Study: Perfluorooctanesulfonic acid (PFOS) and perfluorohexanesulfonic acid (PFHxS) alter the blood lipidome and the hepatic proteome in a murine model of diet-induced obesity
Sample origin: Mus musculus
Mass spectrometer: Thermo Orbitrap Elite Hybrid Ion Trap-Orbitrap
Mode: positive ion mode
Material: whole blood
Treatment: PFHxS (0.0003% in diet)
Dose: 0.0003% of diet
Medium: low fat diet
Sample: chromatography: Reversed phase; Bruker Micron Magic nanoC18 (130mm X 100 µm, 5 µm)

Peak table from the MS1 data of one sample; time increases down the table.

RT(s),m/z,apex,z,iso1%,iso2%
2590,579.533,1.3e3,-,-,-
2590,551.502,1.3e3,-,-,-
2590,754.573,1.3e3,-,-,-
2590,1222.344,1.2e3,1,69,-
2590,501.376,1.2e3,-,-,-
2590,463.948,1.2e3,-,-,-
2590,839.175,1.2e3,1,71,-
2590,784.185,1.2e3,-,-,-
2590,854.247,1.1e3,-,-,-
2590,810.600,1.1e3,-,-,-
2590,691.714,1.1e3,-,-,-
2590,545.401,1.0e3,-,-,-
2590,355.378,1.0e3,-,-,-
2590,699.057,1.0e3,-,-,-
2590,703.574,1.0e3,-,-,-
2590,631.565,1.0e3,-,-,-
2590,385.235,1.0e3,-,-,-
2590,411.097,9.2e2,-,-,-
2590,577.089,9.1e2,-,-,-
2590,355.664,9.1e2,-,-,-
2590,384.951,8.9e2,-,-,-
2590,1265.324,8.7e2,-,-,-
2590,367.336,8.6e2,-,-,-
2590,476.039,8.5e2,-,-,-
2590,454.141,8.4e2,-,-,-
2590,427.074,8.3e2,-,-,-
2590,565.566,8.3e2,-,-,-
2590,950.198,8.2e2,1,92,-
2590,396.421,8.1e2,-,-,-
2590,458.084,7.9e2,-,-,-
2590,531.101,7.7e2,-,-,-
2590,877.179,7.5e2,-,-,-
2590,488.125,7.4e2,-,-,-
2590,495.265,7.4e2,-,-,-
2590,517.050,7.3e2,-,-,-
2590,365.284,7.3e2,-,-,-
2592,409.115,6.9e3,1,22,21
2592,577.517,2.5e3,1,51,-
2592,702.212,2.3e3,-,-,-
2592,354.194,2.2e3,-,-,-
2592,913.192,1.7e3,-,-,-
2592,914.193,1.7e3,1,80,-
2592,429.373,1.5e3,-,-,-
2592,570.546,1.4e3,-,-,-
2592,420.031,1.2e3,-,-,-
2592,458.971,1.1e3,-,-,-
2592,798.216,1.0e3,1,77,-
2592,435.344,9.7e2,-,-,-
2592,834.218,9.5e2,-,-,-
2592,387.311,8.3e2,-,-,-
2592,354.739,8.3e2,-,-,-
2592,369.049,8.2e2,-,-,-
2592,523.471,7.1e2,-,-,-
2592,535.006,6.9e2,-,-,-
2595,387.275,2.1e3,-,-,-
2595,551.520,1.4e3,-,-,-
2595,771.077,1.0e3,-,-,-
2595,355.583,8.2e2,-,-,-
2595,414.063,8.1e2,-,-,-
2595,507.380,6.9e2,-,-,-
2595,656.122,6.2e2,-,-,-
2598,788.615,1.7e3,-,-,-
2598,606.553,1.1e3,-,-,-
2598,729.141,6.2e2,-,-,-
2602,354.638,1.4e3,-,-,-
2602,513.143,1.3e3,-,-,-
2605,353.267,2.2e3,-,-,-
2605,355.341,1.5e3,-,-,-
2605,354.574,9.8e2,-,-,-
2605,354.628,9.1e2,-,-,-
2605,677.175,8.4e2,-,-,-
2605,356.334,8.2e2,-,-,-
2605,949.197,7.0e2,-,-,-
2607,354.798,1.2e3,-,-,-
2607,355.345,1.1e3,3,79,-
2609,355.435,1.4e3,-,-,-
2609,361.031,1.0e3,-,-,-
2609,356.468,6.0e2,-,-,-
2611,355.409,1.8e3,-,-,-
2611,354.598,1.4e3,-,-,-
2611,354.590,1.2e3,-,-,-
2611,355.629,8.3e2,-,-,-
2614,355.391,1.8e3,-,-,-
2614,354.711,1.6e3,-,-,-
2614,355.361,1.4e3,-,-,-
2614,354.617,1.4e3,-,-,-
2614,355.546,1.4e3,-,-,-
2614,354.566,1.0e3,-,-,-
2615,354.728,1.2e3,-,-,-
2615,355.593,1.1e3,-,-,-
2615,354.549,8.9e2,-,-,-
2615,352.958,6.2e2,-,-,-
2617,411.173,9.5e2,-,-,-
2617,354.528,8.8e2,-,-,-
2617,356.802,6.5e2,-,-,-
2617,581.121,6.0e2,-,-,-
2618,355.398,2.1e3,-,-,-
2618,354.773,1.6e3,-,-,-
2618,355.536,1.5e3,-,-,-
2618,355.555,1.5e3,-,-,-
